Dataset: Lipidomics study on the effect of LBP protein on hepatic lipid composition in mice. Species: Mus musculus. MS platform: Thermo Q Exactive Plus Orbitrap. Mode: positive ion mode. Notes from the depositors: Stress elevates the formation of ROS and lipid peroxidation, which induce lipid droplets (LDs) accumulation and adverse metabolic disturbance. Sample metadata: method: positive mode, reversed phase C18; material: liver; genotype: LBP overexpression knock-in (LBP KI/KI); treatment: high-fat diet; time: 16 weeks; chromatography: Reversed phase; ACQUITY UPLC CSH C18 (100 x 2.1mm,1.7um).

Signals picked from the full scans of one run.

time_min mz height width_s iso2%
1.57 369.2651 1.0e5 57 -
1.59 590.3246 2.6e6 13 6
1.59 444.3338 4.7e5 11 -
1.59 666.2594 1.6e5 8 -
1.59 261.2225 1.4e5 33 -
1.59 301.1424 1.4e5 9 -
1.59 658.3133 1.4e5 12 -
1.59 243.1603 1.2e5 61 -
1.59 278.2208 1.0e5 42 -
1.59 472.3656 1.0e5 12 -
1.59 284.2961 8.8e4 50 -
1.59 307.2281 7.8e4 24 -
1.62 548.2769 5.2e5 12 -
1.62 564.2513 4.4e5 11 -
1.62 650.2861 3.7e5 12 -
1.62 544.2931 3.1e5 12 -
1.62 465.2637 2.3e5 8 -
1.62 385.2750 1.9e5 13 -
1.62 408.2891 1.8e5 17 -
1.62 490.2934 1.5e5 11 -
1.62 613.1862 1.5e5 38 -
1.62 291.6482 1.5e5 11 -
1.62 483.3707 1.4e5 15 -
1.62 299.2229 1.2e5 59 -
1.62 416.3390 1.1e5 11 -
1.62 570.2601 1.1e5 15 -
1.62 502.3763 1.1e5 30 -
1.62 586.2332 1.0e5 12 -
1.62 237.2224 1.0e5 43 -
1.62 267.2330 1.0e5 59 -
1.62 729.2953 9.0e4 11 -
1.62 583.3294 8.9e4 5 -
1.62 603.3910 8.9e4 12 -
1.62 283.1550 8.8e4 28 -
1.64 532.2824 2.5e6 11 9
1.64 400.3073 3.8e5 9 -
1.64 398.3280 3.2e5 12 -
1.64 356.2806 1.7e5 11 -
1.64 1101.6329 1.5e5 7 -
1.64 516.3925 1.4e5 23 -
1.64 344.2810 1.2e5 37 -
1.64 490.3765 1.2e5 61 -
1.64 449.3477 1.1e5 11 -
1.64 211.1338 1.1e5 43 -
1.64 383.2805 9.1e4 17 -
1.66 516.3087 1.1e6 13 -
1.66 316.3222 9.5e5 15 -
1.66 358.9812 4.0e5 11 -
1.66 634.3129 2.8e5 11 -
1.66 360.9791 2.3e5 11 -
1.66 1109.6600 2.2e5 8 -
1.66 628.2952 2.1e5 13 -
1.66 251.9821 2.0e5 8 -
1.66 1086.6621 1.9e5 5 -
1.66 421.2371 1.8e5 9 -
1.66 362.2916 1.4e5 455 -
1.66 428.3387 1.4e5 9 -
1.66 272.1504 1.1e5 28 -
1.66 370.3331 1.1e5 22 -
1.66 252.2051 9.9e4 55 -
1.66 210.1346 9.5e4 34 -
1.66 323.2229 8.3e4 54 -
1.66 258.0990 8.0e4 19 -
1.68 540.2516 5.1e5 11 -
1.68 452.2790 4.5e5 9 -
1.68 573.3054 2.2e5 12 -
1.68 555.2946 2.1e5 11 -
1.68 626.2859 1.8e5 12 -
1.68 604.2957 1.6e5 15 -
1.68 1085.6585 1.5e5 11 -
1.68 1061.6570 1.3e5 7 -
1.68 474.3814 1.2e5 39 -
1.68 410.3049 1.1e5 13 -
1.68 283.2643 1.0e5 23 -
1.68 441.1903 1.0e5 7 -
1.68 269.2487 9.7e4 31 -
1.68 532.4233 9.5e4 51 -
1.68 253.9802 8.7e4 5 -
1.68 265.0243 8.4e4 27 -
1.68 343.1554 8.3e4 32 -
1.68 342.3013 7.7e4 43 -
1.71 524.2771 9.6e5 12 -
1.71 448.3440 3.5e5 11 -
1.71 876.8038 2.2e5 12 -
1.71 442.3546 1.5e5 11 -
1.71 874.7887 1.1e5 24 -
1.71 373.2966 9.4e4 54 -
1.71 824.7735 8.5e4 16 -
1.71 383.3185 8.3e4 35 -
1.71 626.5391 8.0e4 19 -
1.71 222.1497 7.6e4 14 -
1.73 424.3437 3.6e5 11 -
1.73 546.2593 2.2e5 13 -
1.73 562.2332 1.8e5 12 -
1.73 217.1962 1.0e5 54 -
1.73 516.4284 1.0e5 52 -
1.73 394.3312 8.0e4 11 -
1.75 339.2909 5.4e5 14 -
1.75 523.3506 2.8e5 12 -
1.75 610.3124 2.5e5 13 -
1.75 599.3224 1.8e5 10 -
1.75 500.2769 1.7e5 15 -
1.75 339.3021 1.4e5 10 -
1.75 467.2791 1.4e5 12 -
1.75 687.2058 9.9e4 55 -
1.75 308.2959 8.5e4 8 -
1.75 372.3483 8.3e4 12 -
1.77 336.2312 1.4e6 10 7
1.77 280.2647 1.3e6 11 -
1.77 298.2753 1.2e6 12 -
1.77 343.3333 6.9e5 11 -
1.77 485.2897 2.8e5 12 -
1.77 520.2829 2.1e5 8 -
1.77 530.2905 1.0e5 12 -
1.77 385.3805 9.7e4 5 -
1.77 308.0923 8.6e4 36 -
1.77 292.2282 8.3e4 19 -
1.80 584.3153 1.8e6 11 -
1.80 478.2951 1.2e6 15 -
1.80 570.3587 9.5e5 12 6
1.80 320.2573 9.3e5 11 -
1.80 482.3264 5.2e5 11 -
1.80 291.0712 5.2e5 58 -
1.80 263.2382 3.3e5 19 -
1.80 342.3121 1.9e5 11 -
1.80 498.2853 1.7e5 15 -
1.80 581.3115 1.7e5 12 -
1.80 324.2911 1.2e5 15 -
1.80 364.2629 1.0e5 12 -
1.80 348.2890 9.4e4 10 -
1.80 507.2718 9.4e4 11 -
1.80 245.2276 8.7e4 28 -
1.82 608.3166 2.7e5 12 -
1.82 511.3059 2.5e5 11 -
1.82 281.1760 9.0e4 18 -
1.84 232.1174 8.6e4 12 -
1.89 508.3429 3.9e5 12 -
1.89 398.2347 9.7e4 9 -
1.89 318.3170 8.9e4 8 -
1.91 282.2805 5.8e5 14 -
1.91 300.2911 5.0e5 14 -
1.91 504.3111 2.5e5 11 -
1.93 528.3116 2.1e5 15 -
1.95 260.2386 1.8e5 8 -
1.95 304.8971 1.0e5 43 -
1.98 368.2215 1.9e5 11 -
1.98 220.9357 9.9e4 23 -
2.00 330.3380 5.4e5 11 -
2.00 374.3645 1.8e5 9 -
2.00 375.3232 1.6e5 14 -
2.02 400.3436 9.7e5 10 -
2.02 556.4445 2.3e5 14 -
2.02 600.4714 2.2e5 6 -
2.02 644.4974 1.9e5 7 -
2.02 610.3750 1.6e5 7 -
2.02 438.3811 9.9e4 12 -
2.05 580.2948 1.3e6 14 -
2.05 599.4421 5.0e5 11 -
2.05 555.3912 4.5e5 15 -
2.05 572.3734 3.8e5 12 -
2.05 302.3063 2.9e5 12 -
2.05 325.2388 1.2e5 61 -
2.07 586.3122 1.6e6 12 -
2.07 1029.6328 1.5e6 10 25
2.07 301.5459 4.1e5 10 -
2.07 478.3304 4.1e5 11 -
2.07 526.3069 3.3e5 7 -
2.07 356.3536 3.2e5 18 -
2.07 576.2827 3.0e5 14 -
2.07 1081.6458 2.7e5 10 -
2.07 595.2600 2.6e5 12 -
2.07 596.2672 2.4e5 12 -
2.07 654.2996 2.4e5 12 -
2.07 580.3632 2.4e5 12 -
2.07 564.3171 2.2e5 11 -
2.07 598.2689 1.6e5 7 -
2.07 502.4125 1.4e5 45 -
2.07 228.2331 1.3e5 22 -
2.07 241.1446 1.2e5 425 -
2.09 515.3158 7.9e5 10 -
2.09 765.9912 5.7e5 7 -
2.09 602.2847 5.7e5 11 -
2.09 496.5431 4.4e5 14 -
2.09 594.3797 4.0e5 15 -
2.09 512.4177 2.9e5 15 -
2.09 665.3218 2.7e5 11 -
2.09 716.2696 2.5e5 12 -
2.09 762.9817 2.1e5 6 -
2.09 659.2531 1.9e5 12 -
2.09 609.3123 1.7e5 8 -
2.09 554.3959 1.7e5 12 -
2.09 237.1862 1.4e5 181 -
2.09 540.3068 1.4e5 12 -
2.09 307.1916 1.2e5 456 -
2.09 285.1708 8.6e4 47 -
2.11 496.3077 1.4e6 11 -
2.11 496.2741 4.0e5 11 -
2.11 1055.6490 3.6e5 8 -
2.11 581.2982 3.3e5 14 -
2.11 616.2921 2.6e5 11 -
